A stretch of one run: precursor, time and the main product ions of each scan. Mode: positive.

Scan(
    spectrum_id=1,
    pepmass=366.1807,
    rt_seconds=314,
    masses=[197.9926,343.1648,179.9816,174.9761,118.0358,100.0246,344.1681,82.0146,198.9911,307.1415,345.1620,227.1846,95.0184,199.9895,180.9809,289.1323,325.1529,361.1735,161.9732,156.9664,209.1751,101.0261,255.9827,232.9691,245.1960,176.9727,308.1441,181.9800],
    heights=[100,72,40,31,30,23,20,18,14,12,12,12,11,9,9,9,9,9,9,8,8,7,7,7,6,5,5,5]
)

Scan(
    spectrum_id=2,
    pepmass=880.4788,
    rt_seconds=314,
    masses=[197.9927,174.9762,343.1640,179.9818,198.9929,199.9875,254.9314,392.8784,272.9442,277.9482,511.3509,216.0032,312.9246,613.2940,176.9736,156.9658,344.1680,366.1811,175.9754,534.3661,385.1896,276.9121,345.1632,352.9005,445.1026,181.9802,217.0004,367.1808],
    heights=[100,43,43,34,20,16,15,14,14,13,13,13,11,11,11,11,9,9,9,7,7,7,6,6,6,6,6,6]
)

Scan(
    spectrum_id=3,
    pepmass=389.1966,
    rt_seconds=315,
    masses=[343.1646,197.9923,179.9818,174.9765,344.1662,345.1628,100.0248,307.1428,118.0352,325.1536,199.9898,198.9932,95.0195,82.0144,289.1324,161.9709,156.9655,227.1861,181.9795,366.1811,209.1759,180.9823,361.1744,245.1971,176.9735,326.1562,308.1435,175.9776],
    heights=[100,97,43,32,27,20,20,19,18,18,17,16,15,11,11,10,10,9,8,7,7,7,7,6,6,5,5,4]
)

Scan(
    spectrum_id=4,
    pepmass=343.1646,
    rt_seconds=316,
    masses=[232.9665,255.9819,237.9716,343.1645,234.9654,257.9817,214.9569,174.9752,239.9690,196.9456,219.9615,233.9698,215.9582,256.9848,238.9736,156.9652,221.9614,307.1412,95.0192,216.9532,325.1508,198.9461,176.9709,220.9630,178.9342,337.9385,258.9824,227.1872],
    heights=[100,75,52,50,46,45,45,43,29,29,28,25,24,23,21,20,18,17,17,16,15,12,12,11,10,10,10,9]
)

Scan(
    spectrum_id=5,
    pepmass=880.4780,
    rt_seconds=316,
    masses=[197.9918,174.9762,179.9806,343.1640,392.8804,254.9321,198.9921,199.9879,410.8892,366.1774,272.9420,561.0653,312.9207,511.3509,277.9484,216.0026,530.8260,374.8711,216.9981,532.8218,748.7332,613.2922,175.9772,176.9695,393.8846,181.9792,295.9597,729.2589],
    heights=[100,50,30,29,21,18,17,17,15,15,15,15,14,12,11,11,10,10,10,10,9,8,8,8,8,8,7,7]
)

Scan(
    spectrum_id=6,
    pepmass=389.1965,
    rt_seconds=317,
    masses=[197.9923,343.1646,179.9817,174.9762,344.1666,100.0250,345.1636,325.1537,199.9897,118.0352,307.1436,198.9934,95.0191,82.0145,156.9655,289.1327,227.1864,161.9710,366.1809,181.9790,209.1760,361.1754,180.9827,176.9733,245.1968,326.1552,308.1450,175.9773],
    heights=[100,99,47,31,27,21,20,19,19,17,17,16,14,11,11,10,10,10,8,8,8,7,7,6,5,5,4,4]
)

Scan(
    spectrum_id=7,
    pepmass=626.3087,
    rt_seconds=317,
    masses=[530.8271,450.8713,623.0326,532.8253,512.8167,452.8691,531.8284,432.8599,514.8148,451.8713,434.8589,513.8180,624.0325,535.8314,494.8058,533.8254,433.8619,548.8375,553.8438,414.8485,453.8692,476.7975,496.8054,534.8238,550.8348,537.8290,515.8136,555.8427],
    heights=[100,75,68,61,51,44,42,35,32,28,22,21,18,18,16,16,16,13,13,13,11,11,11,10,10,9,9,8]
)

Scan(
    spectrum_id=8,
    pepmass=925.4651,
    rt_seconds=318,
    masses=[392.8808,922.0092,561.0685,394.8780,312.9237,897.4432,410.8912,374.8703,729.2552,481.1111,393.8820,563.0666,898.4449,562.0696,335.9397,923.0123,899.4436,314.9213,579.0789,412.8879,731.2549,730.2574,376.8674,415.8964,482.1127,543.0573,483.1104,313.9238],
    heights=[100,89,61,45,43,38,37,36,32,31,30,29,25,25,25,24,22,18,17,17,16,16,15,15,13,12,12,12]
)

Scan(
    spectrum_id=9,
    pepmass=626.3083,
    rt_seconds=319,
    masses=[530.8275,450.8713,532.8257,512.8179,452.8687,623.0313,531.8277,432.8607,451.8717,514.8136,434.8584,513.8173,494.8067,533.8242,433.8614,535.8318,548.8374,553.8438,624.0347,414.8506,534.8231,476.7960,453.8694,496.8030,537.8320,396.8398,550.8365,454.8649],
    heights=[100,71,64,44,42,41,36,35,29,28,20,17,16,16,15,14,14,14,13,11,11,11,10,10,9,9,9,9]
)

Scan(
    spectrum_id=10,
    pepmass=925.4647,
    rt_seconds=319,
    masses=[392.8805,922.0096,561.0677,312.9237,394.8785,897.4429,374.8702,410.8909,481.1118,729.2552,393.8814,563.0667,335.9401,898.4452,562.0691,899.4432,923.0114,730.2581,314.9215,579.0788,731.2547,376.8669,412.8885,415.8963,543.0585,313.9244,294.9130,483.1096],
    heights=[100,73,59,47,44,38,37,37,31,31,28,27,27,24,24,23,21,17,17,17,16,16,16,14,13,12,12,12]
)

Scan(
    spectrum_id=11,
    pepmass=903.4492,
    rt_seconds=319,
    masses=[197.9922,392.8806,312.9237,561.0681,748.7314,394.8783,750.7288,174.9760,410.8902,374.8698,650.7640,179.9808,652.7622,481.1117,343.1646,897.4432,393.8810,563.0656,749.7320,335.9384,729.2548,651.7650,562.0715,314.9209,254.9325,899.4416,199.9900,412.8893],
    heights=[100,91,52,51,46,44,43,40,40,34,33,33,31,30,29,29,27,26,25,24,23,22,21,21,20,20,19,18]
)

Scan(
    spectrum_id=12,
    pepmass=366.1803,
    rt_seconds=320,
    masses=[197.9920,343.1642,190.9535,154.9322,172.9431,179.9816,136.9223,174.9765,100.0247,118.0352,341.1298,255.9826,344.1666,95.0200,307.1431,232.9680,325.1535,82.0145,208.9641,237.9721,199.9896,198.9931,156.9654,359.1387,345.1615,227.1865,180.9833,344.8796],
    heights=[100,68,59,50,49,44,41,31,31,28,26,20,19,17,17,17,16,15,14,14,14,14,13,11,11,10,10,10]
)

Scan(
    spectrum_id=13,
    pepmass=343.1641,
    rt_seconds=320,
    masses=[190.9536,172.9429,154.9328,136.9218,208.9642,341.1310,232.9669,255.9834,237.9721,214.9559,261.1733,234.9631,257.9804,343.1652,243.1628,196.9440,238.9736,219.9612,233.9691,216.9534,256.9869,215.9566,178.9359,174.9750,220.9621,323.1183,279.1849,239.9689],
    heights=[100,94,88,66,24,23,19,17,12,12,10,7,7,6,6,5,5,5,4,4,4,4,3,3,3,3,3,3]
)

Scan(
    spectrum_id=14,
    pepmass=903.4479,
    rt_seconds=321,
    masses=[197.9923,392.8810,174.9759,179.9819,343.1647,328.9016,561.0674,394.8774,312.9248,408.8586,254.9327,426.8698,481.1125,314.9174,374.8697,199.9900,410.8895,272.9433,277.9480,198.9933,563.0670,335.9381,729.2544,897.4431,562.0695,366.1810,393.8807,344.1649],
    heights=[100,50,42,37,34,28,28,26,26,24,23,22,19,18,17,17,16,16,16,16,14,14,13,13,12,12,11,10]
)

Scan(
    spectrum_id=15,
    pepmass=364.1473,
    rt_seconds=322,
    masses=[154.9328,172.9435,190.9541,136.9223,197.9931,341.1289,343.1656,359.1414,174.9760,179.9806,208.9647,118.0342,100.0246,323.1218,344.8783,113.9638,342.1358,307.1442,325.1540,344.1706,326.8654,246.9106,192.9481,156.9296,161.9716,245.1957,120.0237,261.1767],
    heights=[100,97,82,81,51,48,44,29,25,25,22,18,15,14,12,12,10,10,9,9,8,8,8,7,7,7,7,7]
)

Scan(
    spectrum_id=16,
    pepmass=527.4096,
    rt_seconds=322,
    masses=[261.2542,200.2014,262.2575,201.2047,263.2600,202.2142],
    heights=[100,41,16,6,2,1]
)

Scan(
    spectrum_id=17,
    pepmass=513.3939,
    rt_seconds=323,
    masses=[247.2384,186.1858,248.2422,187.1887,343.1637,249.2443,184.1691,245.2250,170.1923,184.2058,245.2596],
    heights=[100,35,15,4,3,2,1,1,1,1,1]
)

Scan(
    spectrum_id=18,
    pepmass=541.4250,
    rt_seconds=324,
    masses=[275.2697,214.2173,276.2728,215.2216,145.0491,277.2758,273.2541],
    heights=[100,27,17,3,3,2,2]
)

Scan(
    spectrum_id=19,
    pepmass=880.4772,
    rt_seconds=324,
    masses=[341.1308,359.1423,190.9541,323.1203,197.9927,342.1353,213.9700,172.9431,509.3178,377.1532,208.9641,360.1461,527.3278,195.9599,288.9218,199.9834,343.1647,174.9765,439.0992,154.9332,510.3254,343.1308,179.9823,270.9089,305.1084,198.9906,491.3096,421.0893],
    heights=[100,78,50,29,20,19,18,18,16,15,15,14,13,11,10,9,9,8,8,8,8,8,7,7,7,7,7,6]
)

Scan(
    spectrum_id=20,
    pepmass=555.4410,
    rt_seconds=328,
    masses=[289.2856,228.2322,290.2886,289.1437,229.2358,120.9567,290.1491,138.9670,291.2908,145.0477,230.2410,307.1532],
    heights=[100,64,18,11,11,10,2,2,2,1,1,1]
)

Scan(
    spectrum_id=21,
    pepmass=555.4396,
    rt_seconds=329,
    masses=[289.2857,228.2325,290.2878,289.1458,229.2360,120.9574,291.2931,230.2439,290.1468],
    heights=[100,52,20,9,7,7,2,1,1]
)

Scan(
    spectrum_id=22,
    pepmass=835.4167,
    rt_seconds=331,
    masses=[145.0495,163.0603,325.1134,127.0388,85.0293,289.1441,146.0527,97.0284,289.0929,164.0648,341.1321,326.1183,359.1399,120.9564,349.2645,190.9552,91.0383,327.1169,128.0408,99.0442,181.0725,290.0918,271.0793,147.0537,109.0275,174.9751],
    heights=[100,75,23,21,13,8,7,5,5,4,4,3,3,3,2,2,2,1,1,1,1,1,1,1,1,1]
)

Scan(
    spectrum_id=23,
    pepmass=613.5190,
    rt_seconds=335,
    masses=[174.1857,347.3642,175.1888,348.3676],
    heights=[100,13,11,3]
)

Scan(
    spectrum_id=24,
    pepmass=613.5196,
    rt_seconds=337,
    masses=[174.1858,347.3640,175.1891,348.3672],
    heights=[100,14,11,3]
)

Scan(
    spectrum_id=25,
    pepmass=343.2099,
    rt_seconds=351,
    masses=[343.2099,240.2344,172.9415,190.9536,136.9230,154.9323,341.1315,169.0871,241.2349,208.9679],
    heights=[100,16,11,10,8,6,4,4,4,3]
)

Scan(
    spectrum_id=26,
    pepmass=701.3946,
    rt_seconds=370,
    masses=[202.2169,203.2206,145.0497,163.0602,403.4265,404.4292,127.0391,85.0291,325.1126,204.2236,97.0294,146.0524,297.2415,91.0400,405.4322,109.0290],
    heights=[100,31,27,12,9,9,8,5,2,2,2,2,2,1,1,1]
)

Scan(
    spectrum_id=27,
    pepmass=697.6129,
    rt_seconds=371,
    masses=[202.2172,403.4266,203.2206,404.4303],
    heights=[100,15,12,4]
)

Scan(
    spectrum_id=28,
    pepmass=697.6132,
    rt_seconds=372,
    masses=[202.2172,203.2205,403.4268,404.4302],
    heights=[100,13,12,4]
)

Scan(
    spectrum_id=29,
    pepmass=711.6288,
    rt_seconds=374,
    masses=[216.2327,202.2171,417.4425,217.2357,203.2202,418.4454,369.1632,218.2380],
    heights=[100,92,25,14,12,7,2,1]
)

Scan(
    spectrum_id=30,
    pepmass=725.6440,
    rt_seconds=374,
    masses=[216.2328,217.2361,431.4579,432.4619,723.3765,218.2390],
    heights=[100,14,14,4,3,1]
)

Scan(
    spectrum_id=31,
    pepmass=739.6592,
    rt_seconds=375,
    masses=[230.2485,216.2328,445.4742,231.2519,217.2359,446.4770,232.2546,447.4797],
    heights=[100,93,20,16,13,7,1,1]
)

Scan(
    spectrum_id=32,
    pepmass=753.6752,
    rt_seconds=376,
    masses=[230.2486,231.2518,459.4897,460.4929,232.2549],
    heights=[100,16,15,5,1]
)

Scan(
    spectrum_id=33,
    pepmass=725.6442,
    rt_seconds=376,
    masses=[230.2486,231.2517,459.4893,460.4929,202.2171,232.2550],
    heights=[100,16,13,4,2,1]
)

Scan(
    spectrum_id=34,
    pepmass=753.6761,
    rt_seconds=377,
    masses=[230.2486,231.2519,459.4895,460.4931,232.2551],
    heights=[100,16,14,5,1]
)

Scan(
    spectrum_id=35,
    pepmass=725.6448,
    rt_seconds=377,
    masses=[230.2487,231.2518,459.4896,460.4932,232.2550],
    heights=[100,16,14,4,1]
)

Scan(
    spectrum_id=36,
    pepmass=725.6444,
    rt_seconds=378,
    masses=[230.2487,231.2518,459.4894,460.4928,232.2549],
    heights=[100,18,15,5,1]
)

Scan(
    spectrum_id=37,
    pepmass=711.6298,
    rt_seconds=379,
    masses=[230.2487,216.2330,145.0498,445.4745,231.2524,217.2342,163.0615,366.2868,446.4771,127.0390,85.0284,214.2535,212.2365,669.3371,349.2623,459.1344,367.2908,180.0872,213.2379,97.0327,232.2535],
    heights=[100,64,18,16,12,11,7,4,4,4,3,3,3,2,2,2,2,2,2,2,2]
)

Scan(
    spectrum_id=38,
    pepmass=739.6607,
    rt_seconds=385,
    masses=[230.2486,231.2514,459.4901,460.4931,232.2552],
    heights=[100,16,12,4,1]
)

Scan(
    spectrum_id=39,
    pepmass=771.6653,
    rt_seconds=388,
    masses=[230.2484,231.2517,459.4898,460.4911,232.2537],
    heights=[100,17,12,4,2]
)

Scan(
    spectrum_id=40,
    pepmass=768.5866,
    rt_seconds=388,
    masses=[230.2484,231.2516,459.4892,460.4925],
    heights=[100,13,11,2]
)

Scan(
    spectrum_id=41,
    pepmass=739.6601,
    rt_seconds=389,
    masses=[230.2486,231.2519,459.4897,460.4924,232.2547],
    heights=[100,16,11,4,1]
)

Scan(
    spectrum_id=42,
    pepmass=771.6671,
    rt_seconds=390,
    masses=[230.2486,231.2516,459.4890,460.4924,232.2553],
    heights=[100,18,13,5,2]
)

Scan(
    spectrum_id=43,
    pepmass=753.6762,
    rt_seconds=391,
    masses=[230.2487,231.2518,459.4901,460.4931,232.2552],
    heights=[100,18,16,5,1]
)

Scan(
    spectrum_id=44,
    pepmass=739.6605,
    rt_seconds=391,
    masses=[230.2488,231.2515,459.4896,460.4935,232.2547],
    heights=[100,16,12,4,1]
)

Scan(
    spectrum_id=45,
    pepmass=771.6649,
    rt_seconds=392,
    masses=[230.2489,231.2521,459.4890,460.4931],
    heights=[100,17,12,5]
)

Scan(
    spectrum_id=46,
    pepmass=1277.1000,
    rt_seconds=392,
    masses=[459.4895,230.2486,460.4930,231.2521,461.4955,232.2557],
    heights=[100,89,30,14,5,1]
)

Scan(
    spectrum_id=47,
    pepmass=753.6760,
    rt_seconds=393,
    masses=[230.2487,231.2518,459.4896,460.4928,232.2547],
    heights=[100,19,17,5,1]
)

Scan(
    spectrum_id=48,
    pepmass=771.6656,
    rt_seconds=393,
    masses=[230.2486,231.2520,459.4898,460.4938],
    heights=[100,17,14,4]
)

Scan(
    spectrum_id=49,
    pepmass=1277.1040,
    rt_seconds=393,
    masses=[459.4893,230.2487,460.4928,231.2518,461.4960],
    heights=[100,90,29,14,5]
)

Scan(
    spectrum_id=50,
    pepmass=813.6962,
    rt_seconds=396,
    masses=[230.2486,459.4896,231.2517,460.4932,232.2545],
    heights=[100,16,15,5,1]
)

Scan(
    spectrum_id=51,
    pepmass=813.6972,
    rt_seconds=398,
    masses=[230.2483,231.2516,459.4892,460.4936,232.2544],
    heights=[100,15,13,5,1]
)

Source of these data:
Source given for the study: food metagenome
Mass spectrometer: maXis
Study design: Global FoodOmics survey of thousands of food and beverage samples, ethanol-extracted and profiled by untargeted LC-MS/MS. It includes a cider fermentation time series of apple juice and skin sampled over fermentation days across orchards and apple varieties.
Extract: ethanol-water (9:1)
Method: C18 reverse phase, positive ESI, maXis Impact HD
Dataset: GFOP - Food - Plate1-26;28
